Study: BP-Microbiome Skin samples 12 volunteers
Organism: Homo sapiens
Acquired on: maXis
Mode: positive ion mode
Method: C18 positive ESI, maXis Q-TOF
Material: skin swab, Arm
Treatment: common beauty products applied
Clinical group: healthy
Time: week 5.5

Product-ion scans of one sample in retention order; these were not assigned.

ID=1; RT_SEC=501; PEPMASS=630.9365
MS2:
101.060 (100%)
102.066 (37%)
117.093 (34%)
161.122 (34%)
178.106 (43%)
207.132 (29%)
217.147 (33%)
225.092 (34%)
233.023 (29%)
236.150 (35%)
278.030 (30%)
281.252 (30%)
286.187 (32%)
306.088 (38%)
321.237 (34%)
390.263 (35%)
413.288 (29%)
458.305 (38%)
461.835 (31%)
478.886 (36%)
492.758 (31%)
551.651 (39%)
590.433 (30%)
613.439 (31%)
613.483 (30%)
619.928 (40%)
628.475 (31%)
629.011 (34%)

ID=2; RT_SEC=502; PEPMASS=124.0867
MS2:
124.035 (31%)
124.087 (100%)

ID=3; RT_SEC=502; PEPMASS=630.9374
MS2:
97.066 (58%)
101.059 (100%)
102.064 (52%)
117.093 (65%)
149.060 (53%)
162.901 (41%)
175.007 (51%)
175.105 (49%)
186.140 (45%)
207.132 (76%)
217.146 (49%)
233.172 (77%)
236.147 (43%)
237.226 (39%)
249.145 (43%)
263.139 (54%)
269.242 (42%)
271.293 (40%)
280.246 (40%)
301.214 (42%)
395.349 (69%)
427.361 (54%)
500.952 (38%)
507.353 (50%)
513.343 (38%)
562.923 (40%)
619.955 (37%)
620.465 (40%)

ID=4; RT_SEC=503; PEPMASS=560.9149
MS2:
99.088 (32%)
101.071 (28%)
115.077 (33%)
155.100 (20%)
157.125 (100%)
158.125 (23%)
175.128 (25%)
184.886 (22%)
185.888 (22%)
187.134 (20%)
224.177 (28%)
225.101 (25%)
233.176 (52%)
238.054 (20%)
239.144 (20%)
262.209 (44%)
264.166 (23%)
273.209 (24%)
289.229 (26%)
361.206 (24%)
521.270 (20%)
523.493 (24%)
537.018 (23%)
541.297 (22%)
543.431 (33%)
558.400 (27%)
559.340 (23%)
559.386 (20%)

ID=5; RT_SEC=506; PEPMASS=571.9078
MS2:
99.079 (38%)
101.097 (27%)
114.090 (37%)
115.075 (43%)
115.962 (26%)
147.079 (28%)
157.125 (100%)
158.127 (45%)
197.088 (28%)
206.140 (32%)
207.175 (29%)
233.190 (31%)
273.212 (26%)
274.175 (31%)
281.105 (26%)
291.227 (33%)
293.198 (28%)
342.838 (26%)
361.243 (28%)
365.229 (30%)
389.257 (24%)
417.311 (29%)
429.290 (27%)
487.372 (26%)
527.981 (26%)
552.501 (36%)
563.385 (38%)
571.903 (39%)

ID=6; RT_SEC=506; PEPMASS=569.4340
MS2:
89.059 (23%)
99.079 (47%)
146.094 (25%)
147.088 (30%)
157.122 (100%)
157.144 (21%)
175.132 (27%)
189.007 (23%)
233.184 (65%)
235.161 (22%)
253.187 (26%)
255.165 (23%)
261.706 (25%)
264.186 (32%)
293.201 (29%)
293.698 (27%)
297.238 (21%)
322.231 (32%)
349.250 (23%)
367.276 (24%)
412.258 (26%)
416.844 (33%)
424.337 (23%)
431.914 (22%)
540.183 (30%)
552.501 (26%)
561.434 (27%)
563.397 (27%)

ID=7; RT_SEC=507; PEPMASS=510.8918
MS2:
115.076 (21%)
115.111 (57%)
117.093 (55%)
139.080 (19%)
140.068 (18%)
145.104 (18%)
166.126 (19%)
173.154 (100%)
173.179 (16%)
175.105 (16%)
175.132 (69%)
211.099 (20%)
212.184 (21%)
231.195 (22%)
232.180 (20%)
233.173 (24%)
234.186 (29%)
241.193 (16%)
242.247 (18%)
299.240 (16%)
347.273 (17%)
365.796 (20%)
405.324 (41%)
413.248 (19%)
423.340 (19%)
440.217 (18%)
508.412 (21%)
509.355 (23%)

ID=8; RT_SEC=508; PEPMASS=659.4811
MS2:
88.049 (41%)
101.058 (100%)
111.122 (34%)
117.110 (29%)
133.086 (35%)
137.137 (40%)
144.081 (33%)
173.923 (31%)
175.134 (30%)
211.102 (34%)
211.145 (31%)
236.153 (33%)
255.229 (37%)
313.273 (31%)
339.189 (30%)
355.804 (45%)
375.193 (30%)
430.313 (31%)
516.808 (33%)
524.370 (35%)
527.100 (36%)
531.367 (37%)
597.240 (40%)
641.382 (34%)
651.942 (30%)
653.956 (30%)
657.775 (33%)
659.473 (69%)

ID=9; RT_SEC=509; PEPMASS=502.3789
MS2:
101.096 (23%)
115.073 (30%)
115.112 (100%)
116.117 (28%)
117.092 (76%)
135.119 (37%)
137.104 (26%)
173.155 (46%)
174.145 (64%)
175.132 (88%)
181.119 (27%)
182.161 (27%)
195.095 (23%)
215.180 (29%)
231.200 (29%)
233.114 (31%)
233.173 (51%)
262.199 (33%)
276.154 (24%)
282.153 (27%)
291.217 (25%)
341.308 (39%)
349.259 (30%)
367.269 (29%)
386.053 (26%)
485.373 (27%)
499.364 (27%)
500.360 (26%)

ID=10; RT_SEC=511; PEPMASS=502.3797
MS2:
99.078 (7%)
110.927 (10%)
115.075 (8%)
115.112 (42%)
115.133 (8%)
116.078 (8%)
116.114 (12%)
117.091 (100%)
135.103 (10%)
141.123 (8%)
145.118 (7%)
173.154 (39%)
174.143 (8%)
175.131 (27%)
176.139 (7%)
177.136 (9%)
199.128 (7%)
233.176 (17%)
234.173 (8%)
274.186 (7%)
291.220 (11%)
300.955 (7%)
309.221 (7%)
350.264 (8%)
425.313 (7%)
483.356 (7%)
499.383 (7%)
500.392 (7%)

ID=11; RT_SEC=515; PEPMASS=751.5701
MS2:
101.101 (29%)
115.115 (32%)
133.100 (29%)
157.085 (25%)
173.152 (100%)
231.195 (28%)
232.192 (25%)
253.884 (26%)
259.127 (30%)
261.218 (27%)
269.730 (38%)
277.060 (29%)
283.272 (45%)
284.820 (36%)
284.914 (31%)
327.772 (37%)
357.279 (25%)
388.784 (26%)
483.369 (26%)
514.159 (27%)
560.591 (27%)
714.540 (27%)
721.449 (30%)
728.520 (25%)
743.052 (25%)
745.526 (29%)
748.563 (28%)
751.562 (91%)

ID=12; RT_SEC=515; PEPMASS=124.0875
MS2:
79.052 (37%)
124.089 (100%)

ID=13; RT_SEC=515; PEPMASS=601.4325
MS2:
81.034 (35%)
99.081 (71%)
100.088 (36%)
101.095 (31%)
117.092 (28%)
133.088 (32%)
135.103 (33%)
140.069 (33%)
149.138 (34%)
157.126 (68%)
157.162 (35%)
184.890 (30%)
186.121 (34%)
206.143 (28%)
215.156 (28%)
227.904 (28%)
235.168 (79%)
236.168 (29%)
262.193 (28%)
288.928 (36%)
319.752 (39%)
352.240 (39%)
448.345 (30%)
470.307 (30%)
488.825 (32%)
599.431 (100%)
599.496 (33%)
601.427 (72%)

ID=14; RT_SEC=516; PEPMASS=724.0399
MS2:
101.096 (26%)
108.087 (33%)
115.075 (25%)
117.092 (100%)
118.095 (27%)
175.136 (28%)
176.135 (21%)
215.157 (26%)
232.204 (23%)
244.166 (31%)
247.004 (22%)
273.104 (27%)
279.714 (26%)
291.224 (32%)
320.229 (27%)
357.782 (37%)
371.241 (25%)
473.853 (24%)
482.308 (27%)
505.338 (26%)
599.428 (44%)
600.425 (26%)
621.405 (27%)
648.434 (29%)
715.514 (22%)
720.935 (23%)
721.210 (26%)
724.043 (38%)

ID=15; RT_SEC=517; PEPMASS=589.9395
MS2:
97.068 (50%)
99.081 (95%)
115.079 (50%)
115.113 (50%)
117.093 (59%)
121.099 (41%)
133.084 (48%)
157.067 (41%)
157.125 (100%)
177.152 (46%)
183.104 (47%)
192.119 (59%)
228.121 (43%)
235.155 (59%)
290.732 (45%)
307.097 (52%)
321.002 (44%)
331.258 (48%)
350.236 (41%)
367.257 (52%)
474.299 (42%)
487.324 (43%)
498.774 (42%)
503.308 (45%)
503.344 (60%)
524.634 (54%)
527.319 (50%)
586.937 (54%)

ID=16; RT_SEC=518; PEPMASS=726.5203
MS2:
116.079 (33%)
117.092 (100%)
118.093 (46%)
157.105 (41%)
167.142 (47%)
173.124 (37%)
174.807 (55%)
175.132 (35%)
186.124 (42%)
215.146 (48%)
244.168 (38%)
276.204 (33%)
291.215 (34%)
293.208 (33%)
299.734 (37%)
407.304 (45%)
429.381 (34%)
439.387 (33%)
456.315 (45%)
476.826 (37%)
555.233 (36%)
603.386 (39%)
657.496 (33%)
661.463 (41%)
693.553 (34%)
718.532 (36%)
723.528 (56%)
723.601 (34%)

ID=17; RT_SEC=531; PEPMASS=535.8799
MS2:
81.066 (30%)
113.130 (31%)
115.079 (29%)
115.112 (29%)
115.128 (52%)
117.090 (59%)
173.156 (100%)
174.156 (43%)
184.881 (26%)
185.137 (31%)
188.908 (29%)
214.152 (58%)
232.185 (27%)
233.173 (48%)
241.189 (29%)
243.177 (28%)
244.187 (26%)
261.710 (34%)
301.211 (27%)
301.728 (34%)
307.254 (26%)
322.874 (28%)
394.239 (26%)
445.311 (26%)
486.340 (27%)
533.382 (55%)
533.908 (28%)
535.874 (49%)

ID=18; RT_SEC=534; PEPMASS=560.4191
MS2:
99.082 (17%)
101.098 (18%)
115.074 (23%)
115.111 (84%)
116.124 (13%)
117.091 (100%)
119.041 (13%)
123.116 (15%)
137.106 (15%)
155.125 (13%)
155.142 (16%)
157.130 (18%)
173.153 (70%)
175.133 (42%)
176.133 (14%)
203.174 (14%)
231.190 (16%)
233.180 (25%)
234.183 (22%)
242.853 (13%)
251.179 (15%)
254.223 (14%)
274.212 (14%)
291.215 (16%)
308.225 (15%)
484.366 (14%)
544.456 (13%)
558.390 (15%)

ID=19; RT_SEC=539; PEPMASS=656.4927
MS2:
99.081 (42%)
99.098 (23%)
115.074 (32%)
117.090 (53%)
117.127 (28%)
125.129 (24%)
133.091 (24%)
157.122 (100%)
158.123 (60%)
173.124 (24%)
173.150 (34%)
175.130 (34%)
186.889 (27%)
215.162 (34%)
233.184 (32%)
235.157 (41%)
253.200 (27%)
264.186 (37%)
363.162 (25%)
407.312 (35%)
447.302 (27%)
512.380 (27%)
582.423 (23%)
583.901 (23%)
621.428 (33%)
650.468 (24%)
654.411 (24%)
656.498 (67%)

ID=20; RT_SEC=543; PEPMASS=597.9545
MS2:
101.097 (16%)
115.075 (17%)
115.111 (72%)
116.114 (18%)
117.091 (24%)
134.115 (13%)
135.116 (12%)
173.154 (100%)
174.156 (22%)
175.133 (26%)
185.135 (16%)
214.155 (31%)
231.194 (15%)
233.171 (17%)
243.174 (8%)
261.206 (13%)
269.721 (17%)
270.229 (11%)
272.199 (12%)
273.202 (8%)
289.239 (9%)
290.245 (14%)
299.233 (10%)
311.218 (9%)
349.257 (14%)
366.294 (8%)
487.333 (9%)
544.387 (10%)

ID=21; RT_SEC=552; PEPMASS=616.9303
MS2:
101.099 (27%)
115.112 (58%)
117.092 (27%)
135.114 (35%)
156.945 (30%)
159.968 (25%)
163.114 (28%)
173.151 (68%)
174.158 (35%)
175.133 (27%)
223.089 (35%)
231.197 (49%)
242.847 (28%)
251.164 (29%)
252.154 (30%)
256.230 (30%)
280.194 (25%)
309.278 (27%)
309.695 (36%)
446.869 (29%)
581.473 (30%)
608.441 (48%)
609.427 (30%)
612.930 (26%)
613.436 (61%)
613.927 (100%)
614.429 (35%)
616.932 (25%)

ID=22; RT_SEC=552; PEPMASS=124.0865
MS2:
107.063 (16%)
124.088 (100%)

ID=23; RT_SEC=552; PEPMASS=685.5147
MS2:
117.090 (30%)
157.122 (100%)
175.105 (33%)
197.130 (33%)
206.142 (32%)
215.164 (53%)
218.928 (33%)
233.182 (57%)
235.164 (31%)
261.707 (43%)
264.180 (36%)
265.159 (33%)
291.215 (34%)
320.247 (38%)
493.390 (31%)
525.663 (31%)
573.762 (33%)
604.310 (32%)
606.466 (41%)
608.927 (33%)
611.426 (37%)
611.476 (32%)
611.938 (33%)
677.000 (41%)
677.500 (56%)
682.984 (59%)
683.542 (40%)
685.509 (71%)

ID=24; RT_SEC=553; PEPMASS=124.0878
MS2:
123.936 (9%)
123.962 (21%)
124.037 (23%)
124.087 (100%)

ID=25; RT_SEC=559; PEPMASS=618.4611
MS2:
99.085 (41%)
108.102 (26%)
115.112 (45%)
116.116 (22%)
117.093 (100%)
118.096 (38%)
133.093 (21%)
140.957 (25%)
173.156 (81%)
174.163 (28%)
175.134 (59%)
199.167 (23%)
215.138 (28%)
231.196 (47%)
233.177 (45%)
243.171 (22%)
253.272 (24%)
291.227 (24%)
291.719 (29%)
301.213 (22%)
407.298 (43%)
454.791 (24%)
473.848 (22%)
502.746 (22%)
569.427 (23%)
615.932 (36%)
616.404 (25%)
616.437 (32%)

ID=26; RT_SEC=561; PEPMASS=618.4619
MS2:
101.094 (15%)
104.901 (13%)
115.113 (100%)
117.093 (70%)
118.096 (14%)
135.099 (13%)
159.136 (18%)
166.126 (15%)
173.119 (13%)
173.153 (50%)
175.132 (64%)
175.158 (15%)
195.140 (13%)
212.175 (14%)
231.193 (15%)
232.184 (15%)
233.178 (23%)
243.855 (13%)
269.720 (16%)
272.700 (16%)
290.728 (13%)
291.212 (31%)
292.220 (20%)
298.752 (16%)
299.199 (14%)
347.251 (13%)
407.304 (14%)
616.908 (14%)

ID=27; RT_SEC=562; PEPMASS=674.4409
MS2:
100.092 (5%)
115.112 (8%)
127.154 (5%)
173.152 (5%)
216.921 (5%)
217.182 (6%)
249.061 (5%)
269.714 (7%)
370.373 (6%)
410.807 (5%)
504.657 (5%)
561.680 (5%)
639.935 (7%)
639.973 (6%)
640.382 (5%)
640.445 (100%)
640.530 (5%)
640.654 (6%)
640.945 (75%)
641.442 (29%)
641.947 (10%)
642.451 (6%)
645.022 (5%)
654.927 (6%)
655.447 (9%)
659.395 (5%)
660.984 (6%)
671.985 (5%)

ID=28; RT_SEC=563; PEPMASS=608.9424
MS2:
101.099 (39%)
117.090 (86%)
123.121 (48%)
125.058 (39%)
161.069 (36%)
173.155 (39%)
185.135 (100%)
191.115 (42%)
201.153 (37%)
240.931 (35%)
243.180 (42%)
252.840 (43%)
269.721 (81%)
272.697 (36%)
273.166 (44%)
284.810 (58%)
286.877 (41%)
298.739 (46%)
301.729 (50%)
302.219 (45%)
330.250 (47%)
339.054 (39%)
368.275 (36%)
416.200 (37%)
430.298 (46%)
597.957 (42%)
600.936 (39%)
606.448 (44%)

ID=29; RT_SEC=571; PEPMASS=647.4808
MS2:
99.084 (37%)
115.073 (32%)
115.111 (77%)
115.132 (28%)
117.091 (88%)
137.102 (30%)
166.921 (28%)
173.154 (53%)
175.132 (47%)
190.906 (36%)
214.154 (39%)
224.168 (33%)
231.190 (31%)
233.176 (55%)
235.170 (38%)
241.143 (35%)
255.233 (30%)
291.216 (27%)
306.891 (28%)
337.112 (30%)
363.931 (44%)
380.231 (35%)
387.233 (27%)
424.821 (27%)
465.336 (31%)
484.365 (31%)
644.961 (100%)
645.454 (55%)

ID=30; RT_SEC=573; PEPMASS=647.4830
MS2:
92.954 (17%)
97.066 (22%)
108.112 (20%)
115.082 (17%)
115.113 (100%)
116.084 (17%)
116.942 (22%)
117.091 (65%)
173.152 (84%)
174.139 (18%)
175.131 (98%)
189.116 (17%)
195.154 (17%)
205.088 (24%)
214.145 (18%)
225.183 (20%)
232.180 (18%)
233.177 (49%)
255.230 (37%)
309.218 (20%)
330.235 (19%)
342.867 (26%)
368.267 (19%)
393.308 (18%)
407.290 (28%)
458.832 (21%)
465.379 (17%)
645.457 (38%)

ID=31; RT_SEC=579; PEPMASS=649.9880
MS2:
87.044 (20%)
101.099 (21%)
103.103 (22%)
115.112 (74%)
117.090 (87%)
137.109 (18%)
159.131 (18%)
173.153 (100%)
174.154 (29%)
175.132 (64%)
184.890 (19%)
191.164 (21%)
214.157 (19%)
231.003 (18%)
231.196 (23%)
233.177 (38%)
241.226 (19%)
243.178 (19%)
255.229 (28%)
256.970 (17%)
298.738 (37%)
339.815 (20%)
360.277 (19%)
386.838 (21%)
388.305 (21%)
457.203 (18%)
647.476 (24%)
649.992 (44%)

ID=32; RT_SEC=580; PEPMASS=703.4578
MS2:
101.094 (14%)
140.048 (14%)
155.105 (13%)
157.124 (14%)
162.135 (16%)
173.150 (15%)
180.979 (16%)
216.923 (14%)
231.120 (13%)
258.008 (14%)
297.810 (13%)
309.280 (14%)
323.263 (18%)
340.933 (15%)
417.225 (14%)
421.283 (13%)
475.507 (15%)
603.400 (21%)
669.461 (100%)
669.962 (64%)
670.464 (38%)
670.962 (27%)
671.471 (15%)
672.495 (14%)
696.512 (18%)
699.990 (23%)
701.450 (13%)
701.953 (15%)

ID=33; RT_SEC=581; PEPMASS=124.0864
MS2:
107.081 (17%)
124.086 (100%)

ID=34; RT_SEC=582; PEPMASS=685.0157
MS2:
81.036 (21%)
115.110 (68%)
117.092 (42%)
140.071 (23%)
151.098 (21%)
173.153 (100%)
175.133 (31%)
197.113 (22%)
214.153 (28%)
231.192 (34%)
233.176 (22%)
241.201 (23%)
243.173 (37%)
244.159 (23%)
270.223 (43%)
290.240 (38%)
298.743 (39%)
301.237 (28%)
312.215 (26%)
327.746 (24%)
331.216 (27%)
347.280 (22%)
423.326 (22%)
425.312 (21%)
493.870 (28%)
597.481 (23%)
612.419 (27%)
681.555 (37%)

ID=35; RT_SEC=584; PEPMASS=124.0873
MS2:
123.094 (7%)
123.965 (12%)
124.040 (10%)
124.087 (100%)

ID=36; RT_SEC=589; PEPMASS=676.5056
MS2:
115.079 (20%)
115.113 (36%)
117.091 (38%)
118.091 (19%)
173.153 (100%)
174.149 (19%)
175.133 (43%)
192.165 (22%)
204.164 (21%)
231.197 (37%)
233.176 (59%)
243.175 (21%)
246.938 (27%)
269.257 (18%)
284.270 (24%)
291.221 (23%)
298.752 (23%)
349.183 (21%)
349.251 (28%)
350.808 (20%)
407.296 (23%)
418.802 (25%)
465.349 (24%)
484.838 (18%)
541.389 (19%)
563.366 (19%)
673.486 (19%)
674.479 (23%)

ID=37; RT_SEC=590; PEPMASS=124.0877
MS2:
123.091 (12%)
123.964 (17%)
124.040 (20%)
124.087 (100%)

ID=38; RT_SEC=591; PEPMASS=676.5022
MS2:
87.039 (24%)
101.094 (21%)
115.076 (26%)
115.112 (64%)
116.114 (50%)
117.093 (86%)
135.008 (26%)
145.118 (23%)
159.134 (22%)
173.152 (100%)
174.143 (48%)
175.132 (42%)
206.894 (23%)
226.950 (41%)
231.203 (29%)
233.175 (46%)
234.181 (39%)
261.211 (28%)
267.170 (23%)
291.218 (25%)
306.902 (23%)
342.868 (30%)
354.721 (22%)
357.264 (23%)
388.278 (22%)
452.847 (23%)
545.435 (31%)
659.981 (23%)

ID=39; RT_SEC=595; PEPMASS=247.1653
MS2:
98.930 (6%)
124.038 (21%)
124.086 (100%)
124.142 (4%)
125.088 (43%)
148.083 (17%)
165.114 (16%)
173.907 (20%)
184.886 (16%)
202.863 (10%)
221.211 (23%)
230.952 (17%)
247.169 (64%)

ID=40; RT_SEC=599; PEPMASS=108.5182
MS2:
77.999 (13%)
81.044 (13%)
86.006 (11%)
87.006 (100%)
90.949 (28%)
95.015 (26%)
95.937 (9%)
96.010 (62%)
96.854 (9%)
96.995 (14%)
97.029 (14%)
98.014 (43%)
99.014 (21%)
99.135 (8%)
99.948 (9%)
105.014 (13%)
107.016 (14%)

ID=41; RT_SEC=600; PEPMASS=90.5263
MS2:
79.018 (55%)
80.081 (7%)
87.004 (26%)
87.113 (7%)
87.978 (30%)
88.024 (100%)
88.045 (8%)

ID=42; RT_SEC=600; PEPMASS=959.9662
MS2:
173.152 (9%)
248.913 (26%)
296.967 (22%)
297.903 (17%)
307.937 (27%)
418.668 (31%)
427.911 (25%)
465.293 (33%)
487.569 (27%)
498.720 (27%)
524.787 (26%)
555.870 (23%)
577.768 (23%)
623.667 (17%)
665.959 (12%)
667.386 (15%)
713.626 (11%)
724.549 (26%)
816.456 (19%)
825.507 (27%)
844.030 (12%)
852.780 (17%)
853.465 (9%)
867.442 (15%)
872.191 (25%)
913.514 (22%)
922.000 (28%)
959.961 (100%)

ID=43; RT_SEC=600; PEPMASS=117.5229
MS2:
88.907 (5%)
88.930 (18%)
89.964 (28%)
99.949 (100%)
100.050 (5%)
100.961 (22%)
102.090 (21%)
109.017 (28%)
113.962 (49%)
